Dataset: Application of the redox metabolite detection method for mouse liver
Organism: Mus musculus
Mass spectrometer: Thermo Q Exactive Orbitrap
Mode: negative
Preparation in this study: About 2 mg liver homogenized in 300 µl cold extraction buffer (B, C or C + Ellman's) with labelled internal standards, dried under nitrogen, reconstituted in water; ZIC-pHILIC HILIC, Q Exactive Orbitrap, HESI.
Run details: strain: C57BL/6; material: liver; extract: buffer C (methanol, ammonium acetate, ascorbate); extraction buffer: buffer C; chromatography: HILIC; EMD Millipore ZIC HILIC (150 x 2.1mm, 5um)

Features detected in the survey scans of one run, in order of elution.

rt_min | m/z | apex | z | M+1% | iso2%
2.83 | 141.056 | 2.3e4 | - | - | -
2.83 | 251.096 | 2.3e4 | - | - | -
2.86 | 109.029 | 2.6e4 | - | - | -
2.86 | 191.108 | 2.3e4 | - | - | -
2.88 | 430.109 | 1.5e5 | 1 | 21 | -
2.88 | 114.936 | 6.1e4 | - | - | -
2.88 | 194.049 | 3.8e4 | - | - | -
2.88 | 400.099 | 3.1e4 | - | - | -
2.88 | 123.056 | 3.0e4 | - | - | -
2.88 | 204.051 | 2.8e4 | - | - | -
2.88 | 425.103 | 2.6e4 | - | - | -
2.88 | 885.555 | 2.6e4 | - | - | -
2.88 | 170.082 | 2.4e4 | - | - | -
2.88 | 246.992 | 2.3e4 | - | - | -
2.91 | 429.116 | 9.0e4 | - | - | -
2.91 | 159.103 | 3.8e4 | - | - | -
2.91 | 125.024 | 3.6e4 | - | - | -
2.91 | 152.035 | 3.0e4 | - | - | -
2.91 | 213.143 | 2.9e4 | - | - | -
2.91 | 148.041 | 2.6e4 | - | - | -
2.91 | 92.025 | 2.5e4 | - | - | -
2.93 | 296.617 | 1.8e5 | 2 | 37 | -
2.93 | 93.001 | 4.0e4 | - | - | -
2.96 | 188.093 | 1.7e5 | 1 | 12 | -
2.96 | 156.067 | 1.0e5 | - | - | -
2.96 | 201.113 | 4.3e4 | - | - | -
2.96 | 238.128 | 3.3e4 | - | - | -
2.96 | 96.009 | 2.6e4 | - | - | -
2.96 | 321.211 | 2.6e4 | - | - | -
2.96 | 83.025 | 2.4e4 | - | - | -
3.00 | 417.119 | 3.7e4 | 1 | 34 | -
3.01 | 100.986 | 2.1e5 | - | - | -
3.01 | 178.051 | 2.0e5 | - | - | -
3.01 | 228.010 | 1.9e5 | 2 | 22 | -
3.01 | 144.030 | 6.6e4 | - | - | -
3.01 | 293.151 | 3.4e4 | - | - | -
3.03 | 199.134 | 3.1e4 | - | - | -
3.03 | 188.035 | 2.5e4 | - | - | -
3.03 | 253.145 | 2.4e4 | - | - | -
3.03 | 349.204 | 2.2e4 | - | - | -
